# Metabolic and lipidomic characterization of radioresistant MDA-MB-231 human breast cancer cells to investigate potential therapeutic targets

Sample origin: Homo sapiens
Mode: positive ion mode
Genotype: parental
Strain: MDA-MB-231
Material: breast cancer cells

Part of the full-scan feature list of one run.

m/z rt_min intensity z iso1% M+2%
768.7 1.52 2.3e4 - - -
821.5 1.52 2.2e4 - - -
581.0 1.52 1.8e4 - - -
504.6 1.52 1.7e4 - - -
830.7 1.52 1.7e4 - - -
744.5 1.52 1.6e4 - - -
834.6 1.53 2.1e4 - - -
591.7 1.53 1.9e4 - - -
744.5 1.53 1.9e4 - - -
564.2 1.53 1.8e4 - - -
480.7 1.53 1.6e4 - - -
774.7 1.53 2.3e4 - - -
896.4 1.53 1.8e4 - - -
785.5 1.53 3.1e4 - - -
532.2 1.53 2.8e4 - - -
1037.4 1.53 1.8e4 - - -
684.0 1.53 1.7e4 - - -
986.5 1.53 1.7e4 - - -
944.1 1.53 1.6e4 - - -
808.6 1.53 2.5e4 - - -
780.5 1.53 2.0e4 - - -
1044.0 1.53 1.8e4 - - -
537.2 1.53 1.6e4 - - -
817.6 1.53 2.3e4 - - -
590.7 1.53 2.2e4 - - -
1168.4 1.53 1.8e4 - - -
774.1 1.53 1.7e4 - - -
703.8 1.53 1.6e4 - - -
1009.2 1.54 3.1e4 - - -
613.0 1.54 2.5e4 - - -
1169.5 1.54 2.3e4 - - -
798.9 1.54 2.1e4 - - -
792.1 1.54 1.7e4 - - -
790.9 1.54 1.7e4 - - -
575.7 1.54 1.6e4 - - -
721.8 1.54 1.6e4 - - -
816.6 1.54 2.6e4 - - -
895.9 1.54 2.3e4 - - -
832.0 1.54 2.2e4 - - -
1033.4 1.54 1.8e4 - - -
748.2 1.54 1.8e4 - - -
585.5 1.54 1.6e4 - - -
826.4 1.54 1.6e4 - - -
716.5 1.54 1.6e4 - - -
577.8 1.54 2.4e4 - - -
830.5 1.54 1.7e4 - - -
794.5 1.54 2.4e4 - - -
704.5 1.54 2.4e4 - - -
810.5 1.54 2.4e4 - - -
585.1 1.54 2.4e4 - - -
757.9 1.54 2.1e4 - - -
1043.9 1.54 2.1e4 - - -
719.9 1.54 2.1e4 - - -
640.9 1.54 1.8e4 - - -
596.5 1.54 1.8e4 - - -
579.8 1.54 1.8e4 - - -
1070.4 1.54 1.6e4 1 70 -
748.7 1.54 2.2e4 - - -
775.4 1.54 2.1e4 - - -
532.4 1.54 2.1e4 - - -
823.0 1.54 2.0e4 - - -
616.8 1.54 1.8e4 - - -
598.5 1.54 1.8e4 - - -
685.2 1.54 1.6e4 - - -
720.7 1.55 3.2e4 1 72 -
609.3 1.55 3.1e4 - - -
578.2 1.55 3.0e4 - - -
1169.6 1.55 1.9e4 - - -
772.6 1.55 1.9e4 - - -
762.4 1.55 3.0e4 - - -
747.8 1.55 1.8e4 - - -
625.6 1.55 1.7e4 - - -
797.5 1.55 1.7e4 - - -
592.8 1.55 3.2e4 - - -
594.0 1.55 2.7e4 - - -
703.5 1.55 2.5e4 - - -
721.3 1.55 2.2e4 - - -
842.7 1.55 2.0e4 - - -
645.1 1.55 1.9e4 - - -
809.6 1.55 1.8e4 - - -
611.9 1.55 2.1e4 - - -
1028.2 1.55 1.6e4 - - -
508.9 1.55 1.6e4 - - -
624.8 1.55 3.0e4 - - -
610.1 1.55 2.7e4 - - -
799.7 1.55 2.7e4 - - -
615.1 1.55 2.2e4 - - -
794.0 1.55 1.7e4 - - -
745.6 1.55 1.7e4 - - -
1042.5 1.55 1.7e4 - - -
806.8 1.55 1.6e4 - - -
627.1 1.56 2.6e4 - - -
836.3 1.56 1.9e4 - - -
579.2 1.56 2.7e4 - - -
762.7 1.56 2.6e4 - - -
586.2 1.56 2.1e4 - - -
985.4 1.56 2.1e4 - - -
707.6 1.56 2.0e4 - - -
792.4 1.56 2.0e4 - - -
1072.3 1.56 1.9e4 - - -
1086.4 1.56 1.6e4 - - -
608.4 1.56 2.9e4 - - -
612.0 1.56 2.7e4 - - -
706.5 1.56 2.5e4 - - -
985.2 1.56 2.2e4 - - -
1055.3 1.56 2.0e4 1 77 -
1035.6 1.56 1.8e4 1 101 -
1041.1 1.56 1.7e4 - - -
1053.7 1.56 1.7e4 - - -
522.9 1.56 1.6e4 - - -
705.5 1.56 1.6e4 - - -
832.1 1.56 2.1e4 - - -
896.7 1.56 1.8e4 - - -
776.8 1.56 1.7e4 - - -
718.5 1.57 3.0e4 - - -
641.2 1.57 2.4e4 - - -
1086.0 1.57 1.7e4 - - -
1041.3 1.57 1.6e4 - - -
563.2 1.57 3.1e4 - - -
816.8 1.57 2.7e4 - - -
774.4 1.57 2.0e4 - - -
615.2 1.57 2.0e4 - - -
744.5 1.57 1.9e4 - - -
607.7 1.57 1.9e4 - - -
815.7 1.57 1.8e4 - - -
796.9 1.57 1.8e4 - - -
1034.0 1.57 1.8e4 - - -
798.3 1.57 1.8e4 - - -
770.6 1.57 1.7e4 - - -
794.8 1.57 1.7e4 - - -
720.1 1.57 2.9e4 - - -
532.2 1.57 2.7e4 1 51 -
832.8 1.57 2.7e4 1 74 -
625.0 1.57 2.4e4 - - -
730.6 1.57 1.8e4 - - -
747.4 1.57 1.7e4 - - -
575.6 1.57 1.6e4 - - -
563.2 1.57 2.6e4 - - -
775.1 1.57 2.1e4 - - -
576.2 1.57 2.0e4 - - -
774.5 1.57 2.0e4 - - -
896.8 1.57 2.0e4 - - -
1044.3 1.57 1.8e4 - - -
591.3 1.57 1.8e4 - - -
693.2 1.57 1.7e4 - - -
809.5 1.57 1.7e4 - - -
577.9 1.57 1.7e4 - - -
793.1 1.57 1.6e4 - - -
818.0 1.57 3.1e4 - - -
810.6 1.57 2.3e4 - - -
850.6 1.57 1.6e4 - - -
614.5 1.58 2.1e4 - - -
703.5 1.58 1.8e4 - - -
563.7 1.58 1.7e4 - - -
1169.2 1.58 1.6e4 - - -
833.3 1.58 2.1e4 - - -
826.0 1.58 1.7e4 - - -
598.7 1.58 1.6e4 - - -
759.6 1.58 2.9e4 - - -
834.6 1.58 2.3e4 - - -
704.5 1.58 2.0e4 - - -
1037.4 1.58 1.8e4 1 71 -
1168.6 1.58 1.6e4 - - -
578.2 1.58 2.5e4 - - -
783.5 1.58 2.2e4 - - -
576.7 1.58 2.2e4 - - -
564.3 1.58 2.1e4 - - -
1015.2 1.58 2.0e4 - - -
615.8 1.58 1.7e4 - - -
812.5 1.58 1.6e4 - - -
1087.9 1.58 1.9e4 - - -
1036.9 1.58 1.7e4 - - -
768.2 1.58 1.6e4 - - -
1055.1 1.58 1.6e4 - - -
532.3 1.59 3.0e4 - - -
782.8 1.59 2.7e4 - - -
799.4 1.59 2.5e4 - - -
806.5 1.59 2.5e4 - - -
1030.1 1.59 1.8e4 - - -
796.5 1.59 2.6e4 - - -
629.1 1.59 2.2e4 - - -
719.6 1.59 2.1e4 - - -
623.0 1.59 2.0e4 - - -
813.4 1.59 1.7e4 - - -
825.2 1.59 2.0e4 - - -
769.5 1.59 1.6e4 - - -
821.7 1.59 1.8e4 - - -
1008.1 1.59 1.7e4 - - -
614.4 1.59 1.6e4 - - -
814.8 1.59 2.2e4 - - -
794.6 1.59 2.0e4 - - -
945.2 1.59 1.8e4 - - -
1041.5 1.59 1.7e4 - - -
831.0 1.59 1.6e4 - - -
624.6 1.60 2.2e4 - - -
791.3 1.60 2.1e4 - - -
813.7 1.60 2.0e4 - - -
1034.8 1.60 1.8e4 - - -
615.5 1.60 1.7e4 1 60 -
720.6 1.60 2.9e4 - - -
762.7 1.60 2.8e4 - - -
768.5 1.60 2.5e4 - - -
579.1 1.60 2.3e4 - - -
833.0 1.60 2.3e4 - - -
797.6 1.60 1.8e4 - - -
848.6 1.60 1.6e4 1 58 -
685.0 1.60 1.6e4 - - -
746.8 1.60 2.9e4 - - -
896.1 1.60 2.5e4 - - -
613.1 1.60 2.3e4 - - -
734.2 1.60 2.1e4 - - -
687.0 1.60 1.6e4 - - -
834.4 1.60 2.1e4 1 74 -
623.3 1.60 1.8e4 - - -
735.5 1.60 1.6e4 1 57 -
632.8 1.60 1.6e4 - - -
1040.5 1.60 1.6e4 - - -
808.5 1.60 2.4e4 - - -
611.4 1.60 2.3e4 - - -
1015.3 1.60 1.9e4 - - -
578.1 1.61 2.3e4 - - -
744.5 1.61 1.9e4 - - -
733.1 1.61 1.7e4 - - -
614.0 1.61 1.7e4 - - -
815.3 1.61 2.6e4 - - -
592.5 1.61 2.6e4 - - -
1036.7 1.61 2.0e4 - - -
626.2 1.61 2.0e4 - - -
895.0 1.61 1.9e4 - - -
719.5 1.61 1.8e4 - - -
626.2 1.61 2.5e4 - - -
774.8 1.61 2.5e4 - - -
607.6 1.61 2.0e4 - - -
986.3 1.61 1.8e4 - - -
896.8 1.61 1.8e4 - - -
591.0 1.61 1.7e4 - - -
641.7 1.61 1.7e4 - - -
822.1 1.61 1.7e4 - - -
841.1 1.61 1.6e4 - - -
834.2 1.61 2.7e4 - - -
595.8 1.61 2.1e4 - - -
809.2 1.61 1.8e4 - - -
833.6 1.61 1.8e4 - - -
630.9 1.61 1.6e4 - - -
585.2 1.61 2.1e4 - - -
614.0 1.61 1.9e4 - - -
642.1 1.61 1.8e4 - - -
790.6 1.61 1.8e4 - - -
895.8 1.62 2.5e4 - - -
504.6 1.62 1.8e4 - - -
772.9 1.62 1.7e4 - - -
733.7 1.62 3.1e4 - - -
507.3 1.62 3.0e4 - - -
610.2 1.62 2.9e4 - - -
985.7 1.62 1.9e4 - - -
735.5 1.62 1.8e4 - - -
825.4 1.62 1.8e4 1 75 -
825.5 1.62 1.7e4 1 82 -
790.9 1.62 1.6e4 - - -
820.5 1.62 3.0e4 - - -
821.2 1.62 2.5e4 - - -
734.1 1.62 2.0e4 - - -
1169.3 1.62 1.9e4 - - -
537.2 1.62 1.7e4 - - -
1034.3 1.62 1.6e4 - - -
782.2 1.62 1.6e4 - - -
785.9 1.62 2.9e4 - - -
758.0 1.62 2.4e4 - - -
812.5 1.62 2.0e4 - - -
576.9 1.62 2.0e4 - - -
1070.3 1.62 1.8e4 - - -
984.7 1.62 1.6e4 - - -
777.3 1.62 1.6e4 - - -
986.3 1.62 1.6e4 - - -
718.5 1.62 3.1e4 - - -
593.4 1.62 2.4e4 - - -
624.8 1.62 2.0e4 - - -
1032.4 1.62 1.7e4 - - -
532.3 1.63 3.0e4 - - -
782.6 1.63 2.9e4 - - -
480.6 1.63 1.8e4 - - -
579.6 1.63 1.7e4 - - -
633.1 1.63 1.6e4 - - -
563.2 1.63 3.0e4 1 54 -
594.1 1.63 2.9e4 - - -
744.5 1.63 2.2e4 - - -
638.9 1.63 1.9e4 - - -
1168.3 1.63 1.9e4 - - -
617.0 1.63 1.8e4 - - -
772.8 1.63 1.7e4 - - -
606.9 1.63 1.6e4 - - -
824.1 1.63 1.8e4 - - -
833.9 1.63 1.9e4 - - -
766.5 1.63 1.7e4 - - -
1043.9 1.63 1.6e4 1 87 -
1032.9 1.63 1.6e4 - - -
596.6 1.63 1.6e4 - - -
609.4 1.64 2.6e4 - - -
685.1 1.64 2.3e4 - - -
799.5 1.64 2.2e4 - - -
719.6 1.64 2.1e4 - - -
776.3 1.64 1.9e4 - - -
1043.5 1.64 1.8e4 1 79 -
1015.1 1.64 1.7e4 - - -
522.6 1.64 1.7e4 - - -
796.5 1.64 2.2e4 - - -
585.0 1.64 2.1e4 - - -
796.9 1.64 1.8e4 - - -
1037.5 1.64 1.7e4 1 78 -
1169.4 1.64 1.6e4 - - -
833.0 1.64 2.2e4 - - -
810.2 1.64 1.8e4 - - -
759.1 1.64 3.1e4 - - -
783.4 1.64 1.8e4 - - -
625.6 1.64 1.6e4 - - -
746.8 1.64 2.5e4 - - -
615.1 1.64 2.4e4 - - -
772.6 1.64 1.9e4 - - -
1037.1 1.64 1.7e4 - - -
791.5 1.64 1.6e4 - - -
1034.4 1.65 2.2e4 - - -
721.5 1.65 2.0e4 - - -
613.3 1.65 1.9e4 - - -
639.2 1.65 1.6e4 - - -
622.1 1.65 1.6e4 - - -
611.9 1.65 2.3e4 - - -
821.9 1.65 2.1e4 - - -
579.3 1.65 2.1e4 - - -
773.0 1.65 2.1e4 - - -
822.7 1.65 2.0e4 - - -
630.9 1.65 1.7e4 - - -
770.5 1.65 1.7e4 - - -
840.5 1.65 1.6e4 - - -
831.5 1.65 1.6e4 - - -
628.6 1.65 1.6e4 - - -
1041.5 1.65 1.6e4 - - -
532.4 1.65 2.4e4 - - -
627.0 1.65 2.3e4 - - -
1036.0 1.65 2.2e4 - - -
784.9 1.65 2.1e4 - - -
821.7 1.65 1.7e4 - - -
1039.7 1.65 1.7e4 - - -
841.2 1.65 1.6e4 - - -
768.6 1.65 2.4e4 1 59 -
704.5 1.65 2.1e4 - - -
811.4 1.65 2.1e4 - - -
576.7 1.65 2.0e4 - - -
816.2 1.65 2.0e4 - - -
843.3 1.65 1.6e4 - - -
895.5 1.65 2.3e4 - - -
814.4 1.65 2.0e4 - - -
777.2 1.65 1.9e4 1 78 -
719.9 1.65 1.9e4 - - -
596.0 1.66 2.1e4 - - -
834.8 1.66 2.0e4 - - -
592.2 1.66 1.8e4 - - -
1168.5 1.66 1.8e4 - - -
895.7 1.66 2.6e4 - - -
720.8 1.66 2.5e4 - - -
822.4 1.66 2.5e4 - - -
805.5 1.66 2.1e4 - - -
830.9 1.66 1.7e4 - - -
735.6 1.66 1.7e4 - - -
823.8 1.66 1.6e4 - - -
748.5 1.66 2.6e4 - - -
576.4 1.66 2.0e4 - - -
564.1 1.66 1.9e4 - - -
706.3 1.66 1.8e4 - - -
616.8 1.66 1.6e4 - - -
814.9 1.66 3.0e4 - - -
746.2 1.66 2.1e4 - - -
585.2 1.66 2.0e4 - - -
1034.7 1.66 1.8e4 1 74 -
707.5 1.66 1.8e4 - - -
796.6 1.66 1.7e4 - - -
1071.6 1.66 1.7e4 - - -
627.7 1.66 2.0e4 - - -
582.9 1.66 1.7e4 - - -
792.5 1.67 2.0e4 - - -
684.1 1.67 1.8e4 - - -
773.7 1.67 1.6e4 - - -
706.5 1.67 2.4e4 - - -
810.5 1.67 2.4e4 - - -
808.8 1.67 2.1e4 1 73 -
797.6 1.67 2.1e4 - - -
1015.3 1.67 1.7e4 - - -
775.6 1.67 1.6e4 - - -
631.2 1.67 1.6e4 - - -
820.9 1.67 2.5e4 - - -
793.4 1.67 2.0e4 - - -
627.3 1.67 1.9e4 - - -
814.2 1.67 1.8e4 - - -
1041.9 1.67 1.7e4 - - -
611.0 1.67 3.2e4 - - -
785.4 1.67 2.2e4 - - -
792.6 1.67 2.0e4 - - -
591.3 1.67 1.8e4 - - -
1013.7 1.67 3.1e4 - - -
800.0 1.67 2.6e4 - - -
895.1 1.67 1.9e4 - - -
